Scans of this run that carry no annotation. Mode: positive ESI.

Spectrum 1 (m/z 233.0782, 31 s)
96.0563 4
99.0433 4
100.0766 3
105.0872 3
152.0766 3
152.1059 3
157.0880 4
158.0650 6
161.0107 3
171.0006 4
174.0737 9
174.9893 5
188.0369 3
190.0770 4
191.0619 5
209.0617 10
216.0273 3
233.0809 100

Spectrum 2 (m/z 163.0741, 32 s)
101.0611 7
105.0350 59
122.0846 10
134.9713 6
139.9868 11
152.9529 5
161.0457 6
163.0751 100

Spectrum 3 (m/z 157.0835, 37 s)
90.9436 5
97.0264 12
106.9939 8
111.0820 4
112.0755 4
112.1103 5
115.9623 3
130.0863 6
133.9754 6
137.9894 4
139.0140 5
139.0761 5
141.0932 4
147.0359 4
155.0454 7
157.0833 100

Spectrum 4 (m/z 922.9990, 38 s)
175.9897 6
229.9253 12
245.9384 11
247.9331 51
248.9215 8
249.9258 6
250.9105 13
256.9673 7
299.9266 8
319.9379 7
321.9296 18
341.9419 5
342.9243 7
433.9382 13
453.9499 22
454.9343 5
473.9469 8
543.9694 6
545.9578 16
563.9737 10
565.9619 24
566.9449 6
657.9633 10
675.9700 15
677.9745 60
678.9788 19
789.9886 100
790.9971 14

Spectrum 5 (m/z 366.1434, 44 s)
86.0905 5
101.0956 9
124.0729 5
143.1174 6
157.9839 7
183.0658 5
197.0284 7
206.9974 5
208.0242 5
212.0706 6
221.0924 7
224.9684 5
231.0486 6
233.0841 12
235.0279 5
235.0540 5
235.1120 8
239.0146 5
242.0886 8
246.9029 12
251.1495 10
252.1129 8
255.0472 5
300.1375 6
307.0240 7
358.8794 7
364.1115 8
366.1409 100

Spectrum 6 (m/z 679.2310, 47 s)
156.9868 5
159.0838 4
175.0444 5
231.9555 4
255.0148 3
331.0042 4
335.1765 5
337.1069 59
338.1093 12
340.1325 6
341.2741 5
350.3714 8
365.1325 100
366.1392 32
373.0675 4
382.0836 4
409.0447 3
430.8203 4
435.0060 5
448.1581 3
464.9948 4
489.9798 3
532.9317 4
538.6439 4
561.0944 4
572.0241 6
641.2025 4
659.4864 4

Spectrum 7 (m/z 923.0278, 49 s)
185.9497 7
245.9361 16
247.9332 33
248.9208 10
250.9102 7
319.9318 18
320.9174 8
321.9302 33
341.9330 6
342.9189 9
431.9480 5
433.9461 10
453.9456 17
545.9557 11
565.9647 31
566.9401 6
657.9686 7
675.9821 6
677.9791 77
678.9546 7
678.9876 9
769.9866 6
789.9909 100
790.9903 17
808.0104 8

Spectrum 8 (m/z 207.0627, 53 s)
97.9127 8
105.0329 14
125.9638 7
141.9843 15
147.0593 18
165.0617 7
174.9828 8
186.0433 10
189.0711 12
190.0785 7
191.0565 14
191.0756 11
199.0663 8
201.0374 8
204.0311 15
205.0522 13
207.0630 100

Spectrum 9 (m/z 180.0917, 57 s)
97.0614 4
98.1070 4
109.0639 4
134.0634 5
135.0592 5
141.0223 5
149.0106 5
157.9734 4
171.0859 58
172.0869 8
180.0902 100

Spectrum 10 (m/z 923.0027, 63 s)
175.9918 4
229.9191 6
245.9393 7
247.9305 12
248.9167 4
250.9126 8
254.9767 4
256.9688 5
319.9283 6
321.9280 8
341.9333 4
391.9323 4
431.9456 7
433.9456 4
434.9476 4
453.9499 6
454.9360 4
543.9612 4
545.9550 5
563.9665 5
565.9611 14
566.9526 5
657.9691 7
677.9777 30
678.9739 9
789.9901 54
790.9901 6
923.0144 100

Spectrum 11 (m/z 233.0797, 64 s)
105.0267 43
107.0760 57
109.0690 45
160.9924 33
167.0804 33
172.0083 28
188.0337 62
191.0233 36
193.9331 36
197.0150 33
209.0303 31
209.0667 100
211.0134 60
215.0454 34
220.1092 33

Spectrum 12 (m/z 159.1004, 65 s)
81.0423 9
83.0844 6
95.0865 9
97.0649 31
114.9678 5
117.9626 19
125.0028 21
128.9527 7
134.9666 10
139.0449 10
141.0530 7
141.0920 100
143.0125 7
143.9844 7
146.9601 7
148.0567 10
149.0516 9
152.9954 5
159.1033 6

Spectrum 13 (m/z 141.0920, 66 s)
83.0862 7
95.0880 17
97.0647 100
97.9680 7
98.0674 7
106.0276 7
111.9680 8
113.0986 5
116.9676 6
117.0329 10
141.0918 35

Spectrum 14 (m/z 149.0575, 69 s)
78.9967 3
97.0071 3
104.0104 1
105.0351 11
113.0222 2
122.0152 2
123.9704 3
126.0438 5
149.0594 100

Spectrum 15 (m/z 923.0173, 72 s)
229.9252 4
230.9224 3
232.9160 3
245.9345 5
247.9302 23
250.9140 8
254.9703 3
256.9692 4
299.9254 4
319.9294 7
321.9294 7
322.9322 3
337.9467 4
339.9419 3
341.9369 7
433.9433 4
453.9488 9
471.9625 3
543.9623 4
546.9578 3
563.9631 3
565.9612 21
657.9725 5
677.9762 30
678.9833 4
789.9911 48
790.9894 4
923.0147 100

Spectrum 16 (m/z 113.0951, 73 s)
89.0039 17
95.0842 19
100.9405 11
108.9577 18
113.0962 100

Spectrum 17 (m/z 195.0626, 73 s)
102.0093 8
135.0407 12
166.9863 6
170.9661 6
171.9548 6
175.0640 9
177.9997 7
178.0891 11
189.0465 5
195.0642 100

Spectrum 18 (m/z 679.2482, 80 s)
149.0543 6
229.9403 6
245.0035 6
269.1621 4
273.9221 7
322.0355 6
335.1085 4
337.0465 6
337.1030 33
338.1166 10
365.1370 100
366.1362 32
366.1702 5
367.1412 10
370.7889 5
378.0128 6
384.9525 5
389.1007 5
438.9907 5
485.9393 6
504.5562 5
510.0648 6
535.0757 5
542.6064 7
577.0574 5
577.2323 5
635.9794 6
677.3322 5

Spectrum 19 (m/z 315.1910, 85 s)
77.0402 1
100.9916 1
105.0359 11
126.0531 1
142.0860 1
149.0594 100
150.0384 1
150.0625 15
178.0447 1
193.1058 1
193.1315 5
195.0629 1
209.0811 1
211.1459 6
216.1251 2
235.0196 1
240.9581 2
254.9602 1
297.0536 1
313.2130 1
315.1879 6

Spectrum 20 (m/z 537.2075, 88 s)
101.0604 4
103.0340 4
147.0463 5
183.1056 3
186.0154 5
223.0933 3
225.1112 26
227.0460 4
277.9277 3
279.0709 4
281.0806 3
308.0061 4
334.2066 5
335.0903 3
337.0622 7
337.1034 100
337.3372 3
338.1029 20
339.1055 4
365.1405 9
366.8743 3
436.1312 3
439.1581 5
447.5178 3
451.0712 3
453.9956 3
519.1780 3
521.1616 4

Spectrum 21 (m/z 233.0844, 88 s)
84.9606 26
105.0340 100
155.0666 29
163.0735 50
168.0253 44
179.0051 53
179.9861 33
186.1500 41
188.9275 41
193.0042 27
201.0173 33
207.0356 30
209.0639 65
210.0465 30
214.0486 24
218.0656 33
219.0321 29

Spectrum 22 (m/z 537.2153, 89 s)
139.0318 3
149.0618 3
167.0746 4
167.9423 3
183.0322 3
207.0889 3
212.0877 3
217.1240 3
225.0675 3
225.1093 12
257.0761 3
259.0807 3
284.9949 4
303.0827 10
325.1680 4
337.1048 100
338.1041 16
376.0706 4
417.0846 4
436.0565 3
440.8298 3
457.8766 3
462.1156 5
482.3199 3
493.5785 4
501.2682 3
507.5002 3
519.0076 3

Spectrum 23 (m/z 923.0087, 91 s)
175.9887 4
229.9225 6
246.9225 7
247.9326 21
248.9158 7
250.9110 5
299.9283 5
319.9351 5
320.9229 4
321.9269 10
339.9437 6
341.9385 6
342.9170 4
429.9544 3
433.9461 7
451.9550 4
453.9529 7
523.9476 4
545.9552 4
565.9658 16
655.9716 4
657.9738 6
675.9824 3
677.9708 28
678.9789 4
789.9886 51
790.9985 11
923.0134 100

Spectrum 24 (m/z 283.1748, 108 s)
89.0599 100
90.0590 7
105.0268 7
107.0630 5
124.0355 6
131.0715 7
132.9588 9
133.0851 98
134.0919 7
151.0363 7
161.0636 6
163.0740 9
177.1112 47
177.8683 5
178.1141 12
195.1192 9
196.1311 7
198.0753 7
205.0228 11
209.1956 10
212.1274 10
215.0300 5
221.1412 9
222.0634 9
224.9637 5
240.1554 8
266.0877 6
283.1777 90

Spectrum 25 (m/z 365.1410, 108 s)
99.0708 3
137.0569 2
163.0319 4
167.0689 4
168.9976 2
190.0600 3
191.1450 3
201.0495 3
205.0431 2
207.0612 3
233.0635 2
238.0702 2
239.0477 2
243.1019 6
263.0349 2
265.9781 2
309.0611 2
314.1179 4
317.1689 2
319.1031 4
321.1310 11
339.1604 3
340.0640 2
342.1609 2
347.0972 2
359.1700 2
363.1837 2
365.1380 100

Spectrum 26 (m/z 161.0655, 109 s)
97.9911 5
101.0004 5
102.9681 4
105.0337 28
115.0795 6
126.0421 19
129.0404 8
133.9897 6
135.0480 7
137.0928 5
139.0521 7
141.9625 12
143.0674 5
148.0579 6
161.0663 100

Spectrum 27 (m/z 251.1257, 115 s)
99.0795 6
105.0367 16
106.0334 5
118.9234 6
127.0456 6
132.0806 6
138.0736 6
160.9890 6
179.0554 6
186.0889 12
202.1113 5
206.0381 6
207.9039 6
209.1277 9
227.0376 16
236.0658 6
238.9664 8
251.1221 100

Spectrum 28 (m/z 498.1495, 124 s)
115.0403 4
133.0491 6
153.0538 26
154.0685 7
164.1618 3
178.0621 5
182.0584 5
185.0803 100
194.0568 8
197.0760 7
201.0082 4
209.0788 7
227.0933 6
228.0946 4
232.0606 3
251.0921 5
251.1261 11
280.0287 4
281.1025 11
282.0976 4
295.0954 3
299.0768 3
316.0510 3
317.0899 4
317.1158 5
403.0905 3
438.1956 3
498.1503 50

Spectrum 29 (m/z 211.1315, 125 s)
84.9580 7
89.0620 8
99.0462 8
105.0362 44
109.0637 22
110.0832 14
122.1038 9
124.0805 5
125.9834 7
132.0437 7
135.0786 18
142.9986 7
149.0300 9
149.0583 100
151.1171 8
152.1157 11
162.9914 7
163.0762 5
173.9497 11
175.1120 6
176.9706 6
177.1669 8
180.0635 7
181.0722 7
185.0459 9
195.1568 6
203.0145 7
209.1146 6

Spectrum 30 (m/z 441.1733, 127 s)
116.0733 7
141.0690 5
172.0401 7
197.0139 5
211.8444 7
233.0828 11
254.1241 4
262.0944 5
262.1313 5
269.9051 4
279.1214 4
291.0810 6
298.0725 7
311.1577 4
319.6577 9
322.9939 6
331.2319 7
338.8398 5
344.1042 7
345.0845 11
364.9666 5
381.1187 5
408.7112 5
411.1696 7
411.1917 7
428.8572 7
439.1927 5
441.1728 100

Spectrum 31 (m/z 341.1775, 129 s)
89.0593 16
103.0052 9
105.0321 21
129.0382 6
133.0866 24
134.0813 5
142.0881 5
151.1102 6
163.0455 9
163.0751 100
164.0018 7
164.0806 8
175.1444 7
177.1098 8
182.0640 7
194.1019 5
196.1148 5
197.0782 5
212.1256 6
236.0555 5
237.0453 6
286.0466 6
295.9653 7
318.8916 6
327.2006 14
331.2341 8
339.0948 8
339.3028 6

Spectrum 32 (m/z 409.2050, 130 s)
120.0839 5
127.0409 9
140.0685 5
194.9669 5
209.0790 10
217.0674 4
233.0994 4
241.0465 6
258.1124 4
259.0355 5
265.1158 4
267.0583 4
272.0772 4
296.1386 5
298.0883 4
303.9365 6
335.0848 5
339.2211 5
346.0580 5
351.0879 7
362.1678 4
374.1549 4
391.1504 7
391.1980 20
392.1957 7
399.2875 4
407.1846 8
409.2037 100

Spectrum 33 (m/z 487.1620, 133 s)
122.0757 6
124.0497 6
148.0843 6
196.1055 6
209.0792 39
210.0830 6
217.9663 7
218.0851 7
225.0380 10
227.0364 8
239.0684 6
241.1432 6
242.1371 6
246.1302 8
257.0707 7
266.8831 7
268.8901 10
281.9369 7
285.0481 6
301.0712 100
302.0807 20
303.0727 11
326.0468 6
351.9955 7
357.1792 6
409.1155 7
485.2016 8
485.3589 8

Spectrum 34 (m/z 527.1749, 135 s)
81.0452 7
128.0444 6
174.1154 7
184.1030 6
198.8691 5
207.1379 6
216.0753 9
218.1112 6
221.0836 7
226.0363 5
233.0782 5
267.0903 8
281.1271 6
283.1516 6
284.1567 15
289.1459 6
300.0519 8
329.0915 7
337.1062 16
348.0155 6
350.1863 6
375.1625 8
404.1389 5
418.0106 7
479.1380 7
479.9428 5
483.1160 6
527.1725 100

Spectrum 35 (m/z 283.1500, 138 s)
99.0423 3
99.0759 3
112.1220 4
115.0752 3
119.0880 3
121.0640 3
137.0426 2
149.0543 3
154.0800 3
167.0686 3
178.9999 3
179.0703 4
216.0190 4
221.1201 3
227.0270 5
227.0620 6
229.1137 3
239.0007 2
241.0951 4
243.1452 5
252.0855 4
263.0773 5
265.1411 22
266.1511 4
267.1609 3
268.0790 3
281.1285 11
283.1488 100

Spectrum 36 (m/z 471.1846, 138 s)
127.0338 7
139.0751 6
156.0468 7
182.0531 6
184.1065 7
197.0113 8
201.0119 8
216.0608 6
219.0508 6
225.0940 6
234.0885 12
235.0968 10
241.0609 7
242.0474 6
242.1560 10
263.1235 6
264.0492 10
266.1378 6
283.1173 12
283.1493 10
286.1397 7
297.1468 6
305.0773 6
307.0653 6
318.1025 8
408.0007 6
469.1980 8
471.1842 100

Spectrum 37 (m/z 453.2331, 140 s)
133.9651 5
162.0616 6
198.9762 4
209.0811 6
221.1014 4
222.0305 4
241.0337 6
268.1251 5
277.1431 4
283.0226 4
292.8529 7
308.0735 7
308.1038 4
320.1260 6
327.0924 7
331.0070 5
336.0471 5
346.2077 4
357.1758 4
399.1930 4
433.0780 5
435.1682 6
435.2138 15
436.2230 6
444.8350 5
451.1177 4
451.2188 20
453.2306 100

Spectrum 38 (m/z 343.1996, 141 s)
105.0331 17
123.1154 3
137.0596 3
144.9907 3
145.0470 17
147.0867 4
149.0615 6
163.0752 100
164.0721 7
165.0700 5
178.0615 4
181.0465 4
186.1218 4
202.1074 14
203.0960 3
220.1040 3
223.1201 4
225.0573 3
243.1440 14
244.1433 4
245.1516 3
283.0812 3
283.1099 5
300.1408 6
315.1161 4
323.1897 4
325.1035 3
341.1646 6

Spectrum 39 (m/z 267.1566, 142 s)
81.0736 9
105.0341 13
110.0704 6
142.0798 6
152.0753 7
155.1020 6
164.0269 6
166.0719 7
171.0603 6
175.1511 8
187.0261 6
191.0588 7
198.0507 5
207.1345 5
208.0602 5
217.0482 8
222.0668 5
231.1341 6
232.0923 5
235.0474 6
235.1040 9
246.0981 8
248.1269 5
249.1131 14
250.1192 5
250.9982 7
251.1732 8
267.1595 100

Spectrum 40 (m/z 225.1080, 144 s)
93.0683 5
95.0484 5
121.0295 7
123.0815 5
131.0855 6
132.0763 7
133.1051 10
149.0946 6
151.1144 5
160.9879 5
161.1292 7
161.9961 8
165.0923 5
175.9994 4
180.1113 15
180.9173 6
184.9661 12
195.0665 8
202.9750 5
205.0427 6
206.0868 9
207.1395 8
208.0074 5
208.0924 7
225.1093 100

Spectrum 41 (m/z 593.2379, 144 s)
137.0626 7
205.0518 8
251.1235 10
265.1500 7
279.1175 7
281.1370 33
283.1513 43
285.1376 12
306.1009 7
307.1159 13
309.1362 9
323.0735 7
323.1464 8
326.1222 7
333.1381 7
337.1043 33
349.1104 10
353.1894 10
354.0845 7
365.1369 23
366.0385 7
368.0742 11
396.1323 6
427.1143 9
431.1689 8
447.1799 27
507.6115 7
593.2373 100

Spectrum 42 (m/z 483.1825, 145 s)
75.0493 8
137.0587 5
151.0351 6
174.0217 6
189.0463 5
211.1362 5
215.0273 10
223.0375 7
231.0458 5
236.0930 5
237.1075 6
240.0286 5
250.1508 6
251.1348 5
254.1505 5
258.0526 5
265.1053 5
267.1298 7
281.1318 5
299.0518 5
316.1148 6
351.0928 6
359.0770 5
372.0291 7
379.1503 6
480.2762 6
481.2616 6
483.1831 100

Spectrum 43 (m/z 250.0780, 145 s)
87.0459 44
99.0451 28
105.0366 25
107.0513 82
110.9754 24
133.0475 27
140.9887 34
147.0553 48
153.0924 30
158.9942 30
177.0136 31
184.0550 36
185.0567 39
186.0479 37
191.1782 43
193.0594 100
199.1272 46
200.9882 25
201.0888 34
204.0147 27
211.0326 28
219.0159 49
223.0238 55
224.0268 26
237.1503 26
240.1321 27
241.0382 100
250.0759 70

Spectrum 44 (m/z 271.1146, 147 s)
101.0582 2
107.0658 2
108.9613 2
148.0772 2
153.0932 2
159.0643 2
162.0550 2
168.0717 3
169.0861 3
174.0753 2
179.0310 3
181.0834 2
185.0314 2
188.9999 3
191.1101 2
199.0802 2
201.1141 2
213.0455 6
223.0881 2
227.0968 3
229.0144 3
235.1415 2
247.0220 14
247.1076 2
249.0619 3
252.0225 2
267.0148 2
271.1140 100

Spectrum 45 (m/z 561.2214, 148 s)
195.0333 6
213.0432 23
214.0489 1
219.0676 1
231.0547 37
232.0570 5
249.0647 38
250.0669 3
287.0808 2
337.1110 1
387.0538 2
387.1326 100
388.1360 17
389.1358 2
391.1306 1
405.1415 6
406.1415 1
527.1584 1

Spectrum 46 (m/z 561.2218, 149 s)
93.0665 2
147.0048 3
149.0580 2
195.0336 4
197.1248 2
213.0444 9
231.0553 39
247.0847 2
249.0628 42
250.0656 4
279.1178 2
296.2471 2
305.1055 2
310.0837 2
337.1005 5
371.0940 3
387.1339 100
388.1368 16
389.0871 2
389.1256 6
403.1027 3
405.1408 6
406.1480 4
456.0760 2
527.1603 4
531.0183 2
538.3217 2
561.2165 3

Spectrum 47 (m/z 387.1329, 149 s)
90.0929 9
98.9838 10
112.0307 7
185.0875 8
189.0459 9
193.0412 12
195.0414 16
211.0914 16
213.0433 36
231.0521 62
240.0612 9
248.7950 10
249.0666 100
250.0624 7
250.1059 9
258.1003 8
267.0721 16
268.0266 7
282.1220 9
327.1225 7
334.0503 8
343.0303 8
368.1650 13
369.3484 10
385.1384 9
385.1813 8
385.2412 16
387.1304 68

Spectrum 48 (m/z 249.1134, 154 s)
141.0678 6
144.0548 6
145.0630 9
148.9528 5
157.0631 9
159.0800 7
159.1038 6
160.0799 9
161.0611 6
169.0665 9
169.0849 5
170.0704 10
171.0803 12
173.0644 11
187.0760 17
189.0007 6
200.0813 8
203.0490 7
204.0780 13
208.0808 5
218.1113 5
219.0995 8
227.1095 7
230.1728 5
231.1292 6
234.0938 13
237.1809 7
249.1125 100

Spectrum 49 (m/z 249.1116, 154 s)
116.0569 13
120.0829 8
124.0529 8
129.0672 7
132.0562 9
141.0683 8
145.0525 8
146.0732 9
147.0819 16
149.0985 9
159.0746 9
169.0836 9
171.0793 13
172.0112 8
173.0623 8
177.0868 8
185.0927 8
187.0698 18
191.1026 8
204.1113 9
205.0875 10
206.1230 8
211.0039 7
219.1042 12
225.0514 10
230.1662 10
231.0999 11
249.1141 100

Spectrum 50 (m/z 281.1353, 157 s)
80.9539 2
105.0319 3
109.1055 6
123.0792 3
124.0756 3
127.0291 3
127.1109 3
147.0496 3
149.0617 5
151.0370 3
168.0266 3
168.1166 3
176.1497 4
198.0461 3
201.0189 3
215.0638 3
225.1191 3
236.1442 4
238.0270 3
246.1550 3
254.7856 3
257.0872 3
263.1198 4
264.1306 4
265.1478 3
268.0216 3
270.0489 3
281.1352 100

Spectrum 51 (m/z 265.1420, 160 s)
89.0629 100
105.0447 79
105.0710 97
121.0953 53
130.0768 58
131.0853 58
136.0734 74
153.1346 63
157.0610 58
159.0834 76
161.0990 63
161.1469 55
168.9933 84
171.1155 66
183.1098 53
185.1006 82
191.1332 63
192.9946 53
205.9922 63
209.0748 68
215.0490 61
218.9340 47
241.0695 71
242.0762 79
246.1436 50
248.1619 87
253.0835 84
263.1154 66

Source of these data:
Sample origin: Homo sapiens
MS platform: maXis
Material: feces
Title: Danone fermentation study
Keywords: fecal, fermentation, fermented foods
Accession: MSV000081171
